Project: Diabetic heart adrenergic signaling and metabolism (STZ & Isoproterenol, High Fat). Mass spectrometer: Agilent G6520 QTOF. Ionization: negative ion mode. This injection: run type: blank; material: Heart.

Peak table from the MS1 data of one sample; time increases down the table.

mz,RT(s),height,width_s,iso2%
450.305,984,6.1e2,7,-
491.268,984,6.0e2,10,-
312.903,986,9.2e2,17,-
290.911,986,7.4e2,9,-
475.298,986,7.1e2,19,-
416.266,986,5.9e2,5,-
249.036,986,5.4e2,32,-
673.368,986,5.2e2,6,-
432.266,987,8.3e2,49,-
459.307,987,6.7e2,9,-
164.980,987,5.5e2,28,-
513.299,987,5.4e2,5,-
155.946,988,8.0e2,8,-
364.237,988,5.2e2,22,-
477.263,988,5.2e2,11,-
396.865,989,6.3e2,18,-
136.892,990,9.6e2,9,-
270.899,990,8.8e2,15,-
416.275,990,6.1e2,6,-
448.273,990,5.9e2,20,-
505.267,990,5.6e2,8,-
170.835,991,7.2e2,12,-
172.829,991,5.4e2,23,-
390.254,992,9.2e2,52,-
517.272,992,5.1e2,8,-
312.907,993,1.1e3,35,-
263.004,993,9.1e2,8,-
195.032,993,6.0e2,22,-
168.837,993,5.4e2,19,-
274.881,994,8.9e2,53,-
293.892,994,7.1e2,34,-
473.279,994,6.3e2,9,-
219.846,994,5.8e2,32,-
450.310,995,6.5e2,7,-
345.093,995,6.2e2,7,-
441.137,995,6.2e2,18,-
938.991,996,9.4e2,6,-
199.805,996,7.1e2,56,-
673.366,996,5.7e2,15,-
235.925,997,6.1e2,15,-
174.959,998,1.2e3,21,-
352.856,998,5.1e2,12,-
299.820,999,7.7e2,47,-
432.265,999,6.9e2,18,-
283.263,1000,7.8e2,6,-
275.218,1000,6.1e2,27,-
302.928,1000,5.5e2,32,-
290.908,1001,7.8e2,16,-
476.328,1001,6.8e2,44,-
275.106,1001,5.3e2,31,-
325.024,1002,1.2e3,78,-
116.955,1002,1.1e3,14,-
337.898,1002,6.2e2,62,-
327.025,1002,5.7e2,10,-
255.822,1002,5.2e2,46,-
448.282,1003,5.6e2,11,-
274.052,1004,7.1e2,55,-
477.274,1004,6.8e2,15,-
172.831,1004,6.0e2,39,-
268.902,1005,1.1e3,95,-
195.908,1005,9.6e2,73,-
366.887,1005,9.2e2,49,-
459.309,1005,6.6e2,43,-
491.282,1005,6.2e2,10,-
450.303,1006,7.5e2,13,-
517.282,1006,6.0e2,12,-
132.985,1007,7.9e2,19,-
293.895,1007,7.6e2,19,-
275.221,1007,7.4e2,22,-
423.275,1007,7.1e2,59,-
444.249,1007,5.4e2,9,-
255.233,1008,1.3e3,38,-
274.883,1009,1.1e3,17,-
473.287,1009,7.7e2,13,-
201.026,1009,6.5e2,20,-
259.923,1009,5.9e2,12,-
513.289,1009,5.3e2,13,-
274.879,1011,8.4e2,11,-
435.284,1012,1.1e3,25,-
491.268,1012,6.9e2,23,-
504.305,1012,5.7e2,8,-
789.984,1012,5.1e2,6,-
290.907,1013,7.3e2,37,-
966.995,1013,5.3e2,8,-
174.956,1014,1.2e3,41,-
247.044,1014,1.1e3,28,-
345.089,1014,8.2e2,81,-
242.959,1014,5.3e2,8,-
441.136,1014,5.2e2,13,-
416.269,1015,7.2e2,29,-
404.236,1015,5.7e2,14,-
311.905,1015,5.6e2,11,-
408.280,1016,1.0e3,8,-
136.892,1016,9.3e2,21,-
176.902,1016,8.3e2,7,-
515.285,1017,7.6e2,28,-
176.046,1018,9.0e2,114,-
289.908,1018,8.2e2,34,-
132.868,1018,6.4e2,50,-
463.274,1019,1.1e3,111,-
283.265,1019,8.9e2,22,-
488.281,1019,7.5e2,10,-
259.922,1019,6.5e2,10,-
337.901,1019,5.8e2,28,-
311.909,1020,5.9e2,16,-
691.974,1020,5.8e2,26,-
711.942,1021,7.3e2,33,-
289.912,1021,6.3e2,11,-
249.034,1021,5.5e2,4,-
406.247,1021,5.2e2,17,-
462.275,1022,6.1e2,14,-
327.020,1022,5.8e2,22,-
444.241,1022,5.6e2,15,-
469.945,1022,5.6e2,18,-
216.915,1022,5.6e2,10,-
450.305,1023,6.8e2,8,-
473.281,1024,8.5e2,27,-
617.349,1024,7.7e2,70,-
352.859,1024,5.8e2,21,-
339.036,1024,5.7e2,21,-
421.221,1024,5.4e2,9,-
257.923,1025,7.0e2,10,-
274.882,1026,1.0e3,15,-
275.106,1026,7.1e2,10,-
314.908,1026,5.9e2,13,-
504.299,1026,5.4e2,8,-
365.225,1026,5.2e2,11,-
235.923,1027,5.7e2,9,-
530.323,1027,5.6e2,40,-
283.264,1029,1.0e3,77,-
176.897,1029,9.0e2,59,-
259.921,1029,8.4e2,12,-
396.865,1029,7.8e2,77,-
304.172,1029,6.3e2,7,-
219.847,1029,6.0e2,20,-
416.271,1030,8.7e2,21,-
364.238,1030,6.5e2,42,-
448.277,1030,6.2e2,32,-
257.819,1030,6.2e2,29,-
366.886,1032,1.0e3,16,-
408.279,1032,9.2e2,10,-
475.303,1032,7.5e2,13,-
444.242,1033,6.7e2,14,-
274.055,1033,6.5e2,18,-
347.211,1033,6.2e2,29,-
289.909,1034,8.5e2,24,-
195.813,1034,7.5e2,9,-
462.271,1034,6.7e2,6,-
477.273,1034,5.4e2,8,-
591.331,1034,5.3e2,40,-
197.808,1036,8.1e2,63,-
673.368,1036,6.0e2,11,-
270.901,1037,8.2e2,20,-
404.231,1037,5.8e2,26,-
503.276,1039,1.0e3,44,-
195.907,1039,7.4e2,37,-
132.985,1039,6.3e2,39,-
116.952,1041,1.2e3,22,-
490.291,1041,6.1e2,28,-
247.044,1042,1.1e3,33,-
170.831,1042,5.6e2,7,-
332.857,1042,5.3e2,12,-
268.899,1043,9.6e2,5,-
450.308,1043,6.3e2,25,-
318.150,1044,5.7e2,9,-
515.282,1044,5.6e2,25,-
335.898,1044,5.6e2,8,-
477.277,1044,5.4e2,7,-
275.108,1044,5.2e2,11,-
444.244,1045,5.5e2,7,-
188.941,1046,5.4e2,7,-
673.359,1046,5.2e2,23,-
199.806,1046,5.2e2,42,-
635.358,1047,8.5e2,134,-
789.993,1047,5.2e2,19,-
170.834,1048,6.8e2,50,-
513.299,1048,6.2e2,13,-
219.846,1048,5.1e2,19,-
473.281,1049,8.2e2,13,-
299.818,1049,7.2e2,35,-
416.276,1049,6.6e2,16,-
248.975,1049,6.1e2,23,-
174.060,1049,5.7e2,17,-
278.154,1049,5.3e2,12,-
462.278,1050,8.7e2,17,-
603.961,1051,1.3e3,161,-
177.035,1052,5.7e2,11,-
257.820,1052,5.6e2,48,-
325.021,1053,1.2e3,35,-
390.255,1053,1.0e3,45,-
263.005,1053,9.3e2,26,-
289.059,1053,5.8e2,11,-
116.957,1054,1.3e3,44,-
327.025,1054,5.8e2,25,-
209.934,1055,8.3e2,69,-
503.279,1056,1.0e3,17,-
174.059,1056,6.4e2,40,-
444.245,1056,6.3e2,8,-
274.054,1056,5.7e2,22,-
419.281,1057,6.0e2,14,-
432.267,1057,5.8e2,8,-
136.891,1058,8.1e2,83,-
176.903,1058,6.7e2,15,-
365.890,1058,5.8e2,41,-
255.233,1059,1.1e3,96,-
617.344,1059,6.2e2,26,-
504.297,1059,6.1e2,23,-
1040.032,1059,5.9e2,58,-
263.008,1060,8.2e2,8,-
270.897,1060,7.3e2,12,-
304.168,1060,5.4e2,26,-
476.334,1061,7.8e2,14,-
459.301,1062,6.7e2,15,-
233.060,1062,6.7e2,14,-
346.875,1062,5.4e2,7,-
155.947,1063,1.0e3,58,-
259.921,1063,7.1e2,29,-
132.929,1064,6.3e2,11,-
170.832,1064,5.5e2,37,-
504.307,1064,5.3e2,15,-
432.263,1065,7.0e2,14,-
475.299,1065,6.3e2,17,-
418.235,1065,5.4e2,19,-
501.271,1066,7.3e2,33,-
448.269,1066,5.2e2,10,-
503.274,1067,1.0e3,19,-
1009.999,1067,7.1e2,16,-
501.262,1067,7.1e2,13,-
289.911,1068,8.3e2,50,-
235.924,1068,6.2e2,41,-
299.821,1070,8.4e2,27,-
491.264,1070,6.2e2,24,-
297.823,1071,1.2e3,56,-
490.298,1071,6.5e2,10,-
339.035,1071,5.3e2,16,-
530.327,1072,7.3e2,15,-
263.005,1073,9.1e2,23,-
255.823,1073,6.9e2,30,-
693.973,1073,6.8e2,52,-
637.349,1073,5.8e2,11,-
309.102,1074,9.3e2,19,-
459.310,1074,6.1e2,13,-
488.286,1075,1.1e3,97,-
450.312,1075,7.3e2,6,-
515.280,1075,6.8e2,8,-
673.363,1075,5.4e2,13,-
150.942,1076,5.6e2,20,-
249.036,1076,5.3e2,13,-
172.831,1076,5.2e2,20,-
727.361,1077,5.3e2,10,-
490.290,1078,5.5e2,23,-
188.940,1078,5.4e2,24,-
247.041,1079,9.1e2,15,-
176.047,1079,7.2e2,16,-
120.038,1079,5.2e2,13,-
302.929,1079,5.2e2,14,-
408.283,1080,1.3e3,74,-
132.868,1080,6.0e2,59,-
278.152,1080,5.5e2,29,-
325.025,1081,1.2e3,32,-
274.881,1082,1.3e3,89,-
435.283,1082,1.0e3,72,-
390.256,1082,1.0e3,18,-
529.288,1082,6.1e2,24,-
248.974,1082,5.3e2,17,-
476.332,1083,8.2e2,25,-
517.284,1083,5.4e2,14,-
416.268,1084,8.4e2,46,-
132.933,1084,5.4e2,7,-
582.370,1084,5.1e2,11,-
197.956,1085,5.9e2,14,-
617.347,1085,5.7e2,38,-
216.916,1085,5.3e2,23,-
176.898,1086,9.1e2,10,-
299.821,1086,7.7e2,16,-
274.054,1086,6.8e2,25,-
134.896,1087,1.3e3,10,-
408.283,1088,1.1e3,24,-
332.862,1088,6.2e2,24,-
162.837,1089,6.8e2,22,-
270.902,1090,9.6e2,28,-
290.907,1090,8.0e2,32,-
459.303,1090,7.7e2,22,-
991.954,1090,7.2e2,37,-
490.299,1090,5.8e2,8,-
958.234,1091,6.2e2,9,-
257.821,1091,6.0e2,11,-
491.273,1091,5.7e2,9,-
418.229,1091,5.1e2,9,-
396.869,1092,6.4e2,10,-
339.034,1092,5.9e2,16,-
337.904,1092,5.7e2,8,-
488.280,1093,9.3e2,8,-
435.280,1093,8.4e2,11,-
530.317,1093,6.0e2,28,-
504.293,1093,5.5e2,22,-
209.935,1094,9.1e2,57,-
289.908,1094,7.2e2,16,-
423.277,1094,7.1e2,21,-
364.239,1094,6.4e2,57,-
195.906,1094,6.2e2,19,-
278.153,1094,5.8e2,13,-
505.271,1095,5.6e2,14,-
327.019,1095,5.4e2,17,-
249.039,1096,5.3e2,8,-
307.141,1096,5.3e2,23,-
155.948,1097,7.8e2,20,-
248.971,1097,6.5e2,11,-
475.301,1098,7.0e2,19,-
260.923,1098,5.6e2,9,-
440.868,1099,5.5e2,10,-
138.937,1100,7.5e2,12,-
176.903,1100,7.0e2,6,-
391.244,1100,6.1e2,12,-
318.885,1100,5.9e2,54,-
1015.995,1100,5.3e2,31,-
293.891,1101,1.2e3,111,-
174.987,1101,6.4e2,9,-
432.263,1101,5.6e2,12,-
390.255,1102,1.3e3,47,-
673.366,1102,6.5e2,23,-
120.041,1102,6.2e2,10,-
476.328,1102,6.1e2,6,-
515.285,1102,5.6e2,28,-
325.022,1104,1.2e3,41,-
275.111,1104,7.2e2,14,-
693.972,1104,6.8e2,41,-
260.920,1104,6.6e2,37,-
364.236,1104,6.0e2,16,-
197.959,1104,6.0e2,20,-
1010.010,1104,5.1e2,14,-
491.269,1105,5.6e2,8,-
462.273,1106,9.5e2,90,-
176.046,1106,8.1e2,50,-
329.032,1107,1.2e3,13,-
283.265,1107,9.9e2,35,-
247.044,1107,9.0e2,41,-
488.288,1107,8.9e2,10,-
345.091,1107,6.0e2,26,-
337.902,1108,9.7e2,19,-
219.844,1108,7.0e2,27,-
260.922,1108,6.4e2,5,-
263.114,1109,8.6e2,20,-
274.880,1110,1.2e3,10,-
603.963,1110,1.1e3,73,-
444.244,1110,7.4e2,49,-
469.947,1110,5.6e2,22,-
476.333,1111,6.7e2,15,-
315.044,1111,6.5e2,13,-
447.275,1112,1.2e3,25,-
259.922,1112,8.8e2,65,-
235.923,1112,7.6e2,45,-
261.127,1112,6.4e2,15,-
155.947,1113,1.0e3,38,-
488.284,1113,8.8e2,5,-
711.941,1113,7.5e2,83,-
248.973,1113,6.0e2,27,-
255.823,1114,6.3e2,21,-
270.900,1114,6.1e2,7,-
448.273,1114,5.8e2,33,-
445.293,1115,5.7e2,7,-
434.299,1116,1.3e3,48,-
195.905,1116,7.8e2,6,-
247.053,1116,6.7e2,12,-
364.241,1117,6.1e2,34,-
263.008,1118,1.0e3,29,-
503.283,1118,8.2e2,10,-
1010.005,1118,5.4e2,75,-
673.360,1118,5.3e2,27,-
275.220,1119,9.8e2,84,-
311.905,1120,8.2e2,49,-
513.295,1120,5.2e2,24,-
309.101,1121,1.3e3,25,-
174.058,1121,8.0e2,15,-
416.271,1121,7.1e2,26,-
267.053,1121,5.5e2,5,-
230.916,1121,5.3e2,38,-
205.073,1122,1.2e3,15,-
156.945,1122,1.1e3,19,-
408.285,1122,1.0e3,24,-
294.890,1122,9.9e2,60,-
335.906,1122,7.2e2,17,-
459.310,1122,6.4e2,18,-
302.928,1122,5.5e2,21,-
275.109,1123,7.1e2,16,-
278.153,1123,5.8e2,17,-
982.272,1123,5.2e2,9,-
203.090,1124,7.8e2,21,-
275.106,1124,6.4e2,11,-
257.821,1124,6.2e2,22,-
174.958,1125,1.2e3,13,-
447.274,1125,1.1e3,9,-
189.077,1126,8.7e2,9,-
488.290,1126,8.2e2,13,-
370.871,1126,7.7e2,26,-
504.302,1126,6.5e2,32,-
396.866,1127,1.1e3,43,-
116.959,1127,1.1e3,13,-
352.859,1127,7.6e2,43,-
120.039,1127,7.4e2,39,-
